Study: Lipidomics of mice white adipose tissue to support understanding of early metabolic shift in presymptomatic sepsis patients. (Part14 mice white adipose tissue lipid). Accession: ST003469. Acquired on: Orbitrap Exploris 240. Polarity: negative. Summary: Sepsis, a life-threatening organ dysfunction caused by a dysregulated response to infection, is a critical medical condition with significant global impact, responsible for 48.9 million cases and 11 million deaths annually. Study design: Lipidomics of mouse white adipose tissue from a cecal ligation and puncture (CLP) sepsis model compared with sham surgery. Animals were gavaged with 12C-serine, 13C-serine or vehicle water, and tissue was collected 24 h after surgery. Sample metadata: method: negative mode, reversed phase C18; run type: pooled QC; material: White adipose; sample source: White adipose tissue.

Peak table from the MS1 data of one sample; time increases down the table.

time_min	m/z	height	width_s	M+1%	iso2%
2.46	491.090	9.4e5	3	-	-
2.46	667.096	4.6e5	2	-	-
2.47	652.043	1.9e6	4	48	34
2.47	805.993	1.4e6	5	54	85
2.47	232.764	9.5e5	28	-	-
2.47	230.766	5.4e5	27	-	-
2.47	581.140	4.2e5	3	-	-
2.47	795.964	4.0e5	3	-	-
2.47	1022.156	3.9e5	3	-	-
2.48	680.057	2.6e6	5	55	36
2.48	642.015	1.3e6	5	-	-
2.48	787.064	1.2e6	3	66	-
2.48	643.016	9.1e5	3	-	-
2.48	644.012	7.8e5	4	-	-
2.48	595.096	7.7e5	5	54	30
2.48	234.761	5.6e5	35	-	-
2.48	255.770	3.7e5	13	-	-
2.48	811.319	3.6e5	3	-	-
2.48	914.291	3.5e5	3	69	-
2.48	790.067	3.3e5	3	-	-
2.49	596.009	2.8e6	7	53	62
2.49	631.985	6.2e5	3	-	-
2.49	633.982	4.8e5	3	-	-
2.49	788.026	4.2e5	6	65	-
2.51	585.981	7.6e5	9	45	98
2.52	547.092	1.9e6	5	38	33
2.52	576.046	9.0e5	5	37	23
2.52	566.017	8.8e5	5	38	52
2.52	801.119	4.0e5	5	63	-
2.53	759.073	5.6e5	7	62	45
2.53	777.997	4.1e5	5	58	79
2.56	710.049	1.1e6	5	-	-
2.56	729.995	1.0e6	7	53	77
2.56	740.023	7.0e5	8	67	54
2.56	700.020	6.9e5	4	56	72
2.56	681.096	6.9e5	5	54	35
2.58	711.072	7.6e5	9	56	47
2.58	532.341	4.0e5	5	27	-
2.58	755.115	3.1e5	9	60	-
2.61	636.012	1.5e6	5	46	30
2.61	615.955	1.0e6	5	45	86
2.61	579.062	4.5e5	4	44	42
2.61	619.950	3.5e5	4	33	15
2.61	786.044	3.1e5	7	-	-
2.62	625.984	2.0e6	5	47	58
2.64	547.092	1.1e6	7	39	-
2.64	566.017	5.0e5	7	47	60
2.64	576.046	4.9e5	6	30	-
2.66	680.057	2.1e6	5	53	-
2.70	785.094	1.3e6	4	59	-
2.70	805.993	9.2e5	4	63	83
2.70	787.068	8.0e5	5	-	-
2.70	788.067	6.5e5	4	-	-
2.70	833.073	6.0e5	5	59	49
2.70	789.065	5.4e5	5	42	24
2.70	816.021	5.0e5	4	60	46
2.70	734.095	4.3e5	4	75	52
2.71	795.964	3.8e5	5	61	103
2.72	465.304	9.4e5	5	31	-
2.74	221.025	3.8e5	26	-	-
2.75	206.973	3.3e6	26	-	-
2.76	256.955	5.4e5	25	-	-
2.77	716.033	3.3e5	5	51	56
2.78	757.073	5.0e5	4	53	44
2.78	697.107	3.3e5	5	61	35
2.79	547.092	6.2e5	5	44	25
2.79	784.068	3.4e5	8	62	-
2.81	566.017	3.1e5	5	51	53
2.82	660.000	1.2e6	5	51	103
2.82	663.995	4.5e5	5	41	20
2.86	210.950	6.3e5	26	-	-
2.86	729.995	5.0e5	4	60	63
2.89	734.018	3.1e6	9	60	97
2.89	747.046	2.6e6	10	58	-
2.89	757.076	1.2e6	10	38	-
2.89	739.013	6.4e5	9	57	-
2.89	730.120	5.5e5	3	-	-
2.89	794.029	4.9e5	3	-	-
2.89	752.081	3.6e5	3	-	-
2.91	1308.202	2.3e6	8	-	-
2.91	1314.197	9.8e5	8	-	-
2.91	1279.220	5.6e5	8	-	-
2.93	203.074	1.0e6	6	-	-
2.93	855.009	8.8e5	8	78	96
2.94	225.025	3.4e6	5	-	-
2.94	1310.200	3.2e6	8	-	-
2.94	359.083	1.3e6	6	31	-
2.94	680.158	1.3e6	5	-	-
2.94	731.066	1.2e6	5	-	-
2.94	699.049	1.2e6	8	56	78
2.94	201.071	8.9e5	6	-	-
2.94	285.065	8.6e5	5	-	-
2.94	755.041	6.9e5	6	-	-
2.94	783.038	4.9e5	6	-	-
2.94	689.137	3.8e5	7	-	-
2.95	317.071	2.3e6	5	21	-
2.95	433.103	1.9e6	5	33	19
2.95	858.008	1.0e6	8	76	64
2.95	315.057	1.0e6	4	-	-
2.95	732.066	9.7e5	5	-	-
2.95	733.064	8.6e5	4	-	-
2.95	753.043	5.8e5	7	70	-
2.95	804.058	5.4e5	10	-	-
2.95	844.980	5.3e5	8	-	-
2.95	751.043	5.1e5	7	-	-
2.95	227.494	5.1e5	6	-	-
2.95	339.075	3.9e5	5	-	-
2.96	1289.277	3.1e6	7	123	-
2.96	203.087	2.7e6	6	-	-
2.96	635.150	2.2e6	6	62	47
2.96	581.140	1.4e6	5	-	-
2.96	749.044	7.7e5	10	-	-
2.96	775.105	6.0e5	8	-	-
2.96	847.978	5.5e5	7	-	-
2.96	634.153	5.2e5	6	-	-
2.96	752.042	5.0e5	6	-	-
2.96	357.086	4.3e5	4	-	-
2.97	521.082	1.3e6	10	54	40
2.97	699.124	3.9e5	10	-	-
2.97	697.126	3.6e5	4	-	-
2.98	1311.200	2.5e6	8	78	47
2.98	1309.202	2.5e6	8	-	-
2.98	583.138	6.0e5	3	-	-
2.99	655.068	2.3e6	7	-	-
2.99	656.068	1.7e6	6	-	-
2.99	657.067	1.2e6	6	49	-
2.99	1278.222	1.0e6	8	-	-
2.99	1270.228	5.8e5	4	83	-
3.00	737.016	1.7e6	9	-	-
3.00	738.013	1.5e6	9	-	-
3.00	794.029	5.7e5	3	55	67
3.00	742.053	4.3e5	4	-	-
3.00	702.076	3.8e5	5	-	-
3.00	253.773	3.6e5	4	-	-
3.01	758.073	5.4e5	5	-	-
3.01	822.064	3.0e5	10	-	-
3.03	964.310	1.2e6	6	92	57
3.03	954.281	8.4e5	6	83	100
3.03	936.358	7.1e5	4	53	32
3.03	935.356	7.0e5	6	-	-
3.03	701.076	3.4e5	5	-	-
3.04	791.123	2.2e6	4	68	61
3.04	492.194	1.6e6	3	31	28
3.04	482.166	1.3e6	3	30	82
3.04	473.270	9.1e5	3	27	-
3.04	631.078	6.9e5	5	-	-
3.04	445.275	4.4e5	3	-	-
3.04	723.595	4.1e5	3	-	-
3.05	325.184	1.8e6	5	19	-
3.05	311.169	1.7e6	5	18	-
3.05	502.223	1.4e6	3	26	-
3.05	431.033	1.2e6	5	39	24
3.05	421.226	1.0e6	5	-	-
3.05	339.200	1.0e6	3	24	-
3.05	297.153	8.1e5	5	21	-
3.05	255.233	5.3e5	4	-	-
3.05	265.148	4.6e5	4	-	-
3.05	1145.591	4.5e5	3	112	79
3.05	277.184	4.1e5	4	-	-
3.05	339.856	3.7e5	5	-	-
3.05	336.859	3.5e5	4	-	-
3.05	338.859	3.1e5	5	-	-
3.06	206.973	2.9e6	8	5	-
3.06	416.074	7.7e5	5	-	-
3.06	417.207	6.3e5	5	14	-
3.06	540.063	5.6e5	3	50	62
3.06	235.926	5.4e5	14	-	-
3.06	426.103	5.4e5	5	29	81
3.06	249.978	5.4e5	5	-	-
3.06	446.161	5.0e5	4	-	-
3.06	530.034	4.9e5	4	35	64
3.06	740.269	4.3e5	4	48	62
3.06	527.036	3.9e5	4	-	-
3.06	867.122	3.8e5	3	56	67
3.06	537.064	3.8e5	4	-	-
3.06	300.026	3.7e5	5	-	-
3.06	282.995	3.5e5	6	-	-
3.06	467.189	3.4e5	5	-	-
3.06	436.132	3.4e5	3	-	-
3.06	329.828	3.3e5	3	-	-
3.06	543.061	3.2e5	3	-	-
3.08	418.071	6.6e5	5	21	35
3.08	221.025	4.6e5	8	-	-
3.09	523.061	7.2e5	8	43	28
3.09	659.026	4.4e5	4	68	45
3.11	1272.225	4.8e5	3	-	-
3.12	744.047	3.4e6	3	67	75
3.12	734.019	1.0e6	3	72	103
3.12	757.075	7.0e5	4	-	-
3.12	1273.226	6.3e5	3	94	-
3.12	651.101	5.8e5	3	-	-
3.12	729.995	5.8e5	3	59	68
3.12	711.067	5.7e5	3	-	-
3.12	740.024	5.4e5	3	69	-
3.12	680.056	5.4e5	3	43	-
3.12	738.014	5.1e5	3	-	-
3.12	670.028	4.5e5	2	-	-
3.12	859.112	4.2e5	3	-	-
3.12	658.099	3.2e5	3	40	45
3.13	633.075	4.3e5	3	-	-
